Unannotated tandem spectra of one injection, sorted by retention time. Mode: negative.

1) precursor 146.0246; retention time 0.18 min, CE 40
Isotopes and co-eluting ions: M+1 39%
(55.0940;27) / (107.2367;26) / (146.0246;999)

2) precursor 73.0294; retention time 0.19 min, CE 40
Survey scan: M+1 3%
(71.0134;8) / (73.0294;999)

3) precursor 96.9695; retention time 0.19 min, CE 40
(76.9697;23) / (78.9588;999) / (78.9666;272) / (96.9693;196)

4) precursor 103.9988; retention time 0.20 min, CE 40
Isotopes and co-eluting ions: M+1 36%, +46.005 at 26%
(51.8424;214) / (59.1445;263) / (60.0088;999) / (61.1953;264) / (73.2430;260)

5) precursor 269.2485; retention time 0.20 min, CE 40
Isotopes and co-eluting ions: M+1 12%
(68.7407;55) / (147.2086;67) / (180.5800;58) / (218.4002;60) / (233.9597;76) / (269.2490;999)

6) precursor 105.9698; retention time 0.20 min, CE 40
(64.0191;563) / (65.0143;755) / (78.9590;999) / (92.0151;57) / (105.9700;61)

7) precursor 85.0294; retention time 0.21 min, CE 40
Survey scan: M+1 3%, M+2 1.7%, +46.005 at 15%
(80.8488;41) / (85.0295;999)

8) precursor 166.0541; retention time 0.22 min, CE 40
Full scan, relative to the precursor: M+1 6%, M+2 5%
(68.9957;999) / (79.9573;405) / (80.9567;49) / (81.9532;33) / (83.0138;29) / (151.0067;33)

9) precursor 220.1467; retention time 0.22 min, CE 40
(55.0363;10) / (55.0442;10) / (134.0679;10) / (148.0410;13) / (148.0527;61) / (205.1235;247) / (220.1469;999)

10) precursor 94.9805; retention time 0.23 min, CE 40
(77.9696;999) / (78.9589;67)

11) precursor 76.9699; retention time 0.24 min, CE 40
(59.9671;18) / (59.9851;58) / (61.9639;6) / (76.9700;999)

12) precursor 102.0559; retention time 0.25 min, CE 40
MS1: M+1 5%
(73.0294;499) / (102.0558;999)

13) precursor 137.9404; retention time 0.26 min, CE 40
(91.0189;21) / (92.0268;24) / (108.0215;999) / (111.9374;274) / (137.9405;132)

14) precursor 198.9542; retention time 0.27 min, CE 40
(113.0611;52) / (155.1071;62) / (180.9437;148) / (198.9543;999)

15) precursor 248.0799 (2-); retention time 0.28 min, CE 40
(54.1829;30) / (64.6057;31) / (79.9575;63) / (176.9938;83) / (184.0017;886) / (184.5036;123) / (230.8089;74) / (248.0800;999) / (249.7623;33) / (262.4626;36) / (304.2768;38)

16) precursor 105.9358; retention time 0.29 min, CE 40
(54.0202;44) / (64.0191;228) / (65.0143;240) / (78.9590;999) / (105.9359;869)

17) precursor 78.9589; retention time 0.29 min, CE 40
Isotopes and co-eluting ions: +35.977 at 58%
(78.9188;123) / (78.9590;999)

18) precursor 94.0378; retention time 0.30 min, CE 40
(66.0349;89) / (75.9902;35) / (76.9699;999) / (94.0378;959)

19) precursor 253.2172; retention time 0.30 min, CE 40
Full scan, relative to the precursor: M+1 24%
(228.9415;117) / (253.2174;999)

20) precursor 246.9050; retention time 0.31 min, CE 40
(108.0064;29) / (109.6876;27) / (114.3652;31) / (115.7473;28) / (153.3730;30) / (228.4355;129) / (246.9051;999)

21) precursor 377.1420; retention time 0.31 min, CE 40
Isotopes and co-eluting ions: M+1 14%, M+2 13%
(79.9573;187) / (113.0063;24) / (116.9275;29) / (166.0543;999) / (169.1910;28) / (229.9039;62) / (265.8138;29) / (304.2615;39) / (329.0353;28)

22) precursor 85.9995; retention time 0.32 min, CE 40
(50.0567;77) / (60.9137;72) / (85.9995;999)

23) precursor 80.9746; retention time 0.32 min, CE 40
(62.9638;50) / (78.9590;860) / (80.9745;999)

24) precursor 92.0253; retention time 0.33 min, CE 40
(59.9672;52) / (60.9666;83) / (65.0142;82) / (74.9908;257) / (75.9901;999) / (75.9943;163) / (92.0260;91)

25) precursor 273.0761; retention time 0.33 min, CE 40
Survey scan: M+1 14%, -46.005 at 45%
(61.9882;999) / (81.0088;62) / (116.9286;492) / (130.1210;67)

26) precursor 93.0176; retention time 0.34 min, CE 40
(65.0396;278) / (73.0114;397) / (74.9907;999) / (76.9876;548)

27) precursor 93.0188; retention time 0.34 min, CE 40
(65.0395;306) / (73.0114;410) / (74.9907;999) / (76.9875;714)

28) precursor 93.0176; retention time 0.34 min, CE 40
(65.0395;235) / (73.0115;468) / (74.9907;999) / (76.9876;642)

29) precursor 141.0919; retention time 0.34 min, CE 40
(96.9600;126) / (141.0920;999)

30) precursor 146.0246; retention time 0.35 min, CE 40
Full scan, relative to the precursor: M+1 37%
(72.8844;28) / (93.0316;30) / (146.0247;999)

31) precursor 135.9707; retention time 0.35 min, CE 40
(109.9419;999) / (135.9706;139)

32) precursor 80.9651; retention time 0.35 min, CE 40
(62.9639;48) / (78.9590;891) / (80.9652;999)

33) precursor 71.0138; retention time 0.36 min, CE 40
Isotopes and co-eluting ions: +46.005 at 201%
(68.1654;58) / (71.0138;999)

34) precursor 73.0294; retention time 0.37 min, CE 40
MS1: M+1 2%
(72.9930;21) / (73.0294;999)

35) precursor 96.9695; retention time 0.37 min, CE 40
(78.9590;999) / (78.9668;259) / (96.9694;164)

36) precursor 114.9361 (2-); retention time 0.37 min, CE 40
(59.4555;75) / (65.7087;74) / (71.0137;152) / (71.0501;695) / (97.0292;113) / (114.9360;999) / (179.3226;87)

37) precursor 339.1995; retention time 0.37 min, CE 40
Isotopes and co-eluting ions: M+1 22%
(78.9588;62) / (183.0118;454) / (276.8775;66) / (320.8835;65) / (339.1998;999)

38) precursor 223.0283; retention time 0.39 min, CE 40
(57.9120;25) / (74.9905;115) / (78.9649;23) / (99.0186;24) / (112.0771;41) / (149.0095;88) / (206.9981;32) / (223.0282;999)

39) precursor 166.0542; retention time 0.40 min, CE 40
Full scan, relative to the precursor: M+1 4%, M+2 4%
(68.9957;999) / (79.9573;411) / (80.9568;49) / (80.9652;28) / (81.9531;23) / (83.0139;32) / (151.0068;34)

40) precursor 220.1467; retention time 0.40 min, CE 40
(93.9688;11) / (99.9237;9) / (148.0528;57) / (157.8588;9) / (205.1019;16) / (205.1234;274) / (220.1467;999)

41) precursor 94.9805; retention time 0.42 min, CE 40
(77.9696;999) / (78.9589;81)

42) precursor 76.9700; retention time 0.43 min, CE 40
(59.9669;20) / (59.9851;31) / (61.9638;6) / (76.9700;999)

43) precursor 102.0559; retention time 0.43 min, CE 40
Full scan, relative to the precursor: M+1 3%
(73.0295;933) / (82.0881;107) / (102.0559;999)

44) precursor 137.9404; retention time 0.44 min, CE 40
(80.0266;20) / (91.0191;23) / (92.0265;22) / (108.0216;999) / (111.9374;381) / (137.9406;178)

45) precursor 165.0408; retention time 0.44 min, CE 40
(74.9906;40) / (79.9573;999) / (80.9651;62) / (91.0221;27) / (121.0294;312) / (149.0095;585) / (150.0318;21) / (165.0412;115)

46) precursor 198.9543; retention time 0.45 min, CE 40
(135.0451;76) / (137.0973;84) / (155.0718;53) / (155.1081;85) / (180.9443;193) / (198.9545;999)

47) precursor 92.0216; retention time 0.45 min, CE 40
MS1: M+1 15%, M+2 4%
(59.9671;60) / (60.9669;37) / (65.0142;128) / (74.9908;246) / (75.9901;999) / (75.9943;181) / (76.9878;32) / (92.0215;152)

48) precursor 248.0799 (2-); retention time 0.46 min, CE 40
(62.7105;32) / (65.2167;28) / (71.3835;30) / (89.6844;31) / (140.5751;33) / (164.9413;32) / (176.9937;48) / (184.0017;778) / (184.5036;74) / (230.7993;82) / (242.3932;36) / (248.0800;999) / (345.9134;37) / (492.0722;33)

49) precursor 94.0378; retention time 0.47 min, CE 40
(66.0348;89) / (75.9900;36) / (76.9700;894) / (94.0378;999)

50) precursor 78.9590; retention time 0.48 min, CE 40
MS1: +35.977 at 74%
(78.9189;127) / (78.9590;999)

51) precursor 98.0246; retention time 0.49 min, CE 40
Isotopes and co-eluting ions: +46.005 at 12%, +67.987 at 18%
(98.0247;999)

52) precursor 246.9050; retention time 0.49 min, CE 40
(83.4733;40) / (141.8455;36) / (246.9052;999)

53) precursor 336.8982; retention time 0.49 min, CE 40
(96.9599;221) / (141.8621;128) / (243.7773;104) / (274.8813;999) / (318.8871;746) / (336.8984;351)

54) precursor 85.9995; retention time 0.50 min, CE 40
(85.9996;999) / (86.0246;334) / (86.0331;91) / (86.0611;153)

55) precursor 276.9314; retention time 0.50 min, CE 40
(214.9140;181) / (240.9115;101) / (258.9206;515) / (276.9319;999)

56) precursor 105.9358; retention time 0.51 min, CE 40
(63.8981;49) / (64.0191;383) / (65.0144;444) / (78.9590;999) / (105.9359;794)

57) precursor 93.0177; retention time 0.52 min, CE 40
(65.0394;220) / (73.0115;530) / (74.9907;999) / (76.9876;729)

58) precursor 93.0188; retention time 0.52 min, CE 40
(65.0395;283) / (73.0114;428) / (74.9907;999) / (76.9876;702)

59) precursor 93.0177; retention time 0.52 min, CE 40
(65.0395;291) / (73.0115;443) / (74.9907;999) / (76.9876;592)

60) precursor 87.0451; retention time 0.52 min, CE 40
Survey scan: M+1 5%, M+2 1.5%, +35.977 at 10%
(80.8170;999)

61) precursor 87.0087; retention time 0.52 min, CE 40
(78.9587;999) / (87.0084;428)

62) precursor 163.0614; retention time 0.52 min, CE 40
(73.0111;98) / (89.0427;270) / (109.9425;79) / (119.0498;142) / (121.0514;101) / (135.0441;105) / (135.0812;92) / (135.9451;199) / (147.0296;149) / (148.0532;87) / (163.0613;999)

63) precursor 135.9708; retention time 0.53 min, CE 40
(109.9419;999) / (135.9706;111)

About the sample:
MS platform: Thermo Q Exactive HF-X Orbitrap
Run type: pooled QC
Method: data-dependent MS/MS, negative mode
Sample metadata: material: Brain; chromatography: HILIC; SeQuant ZIC- pHILIC (150 x 2.1mm,5um)
Study: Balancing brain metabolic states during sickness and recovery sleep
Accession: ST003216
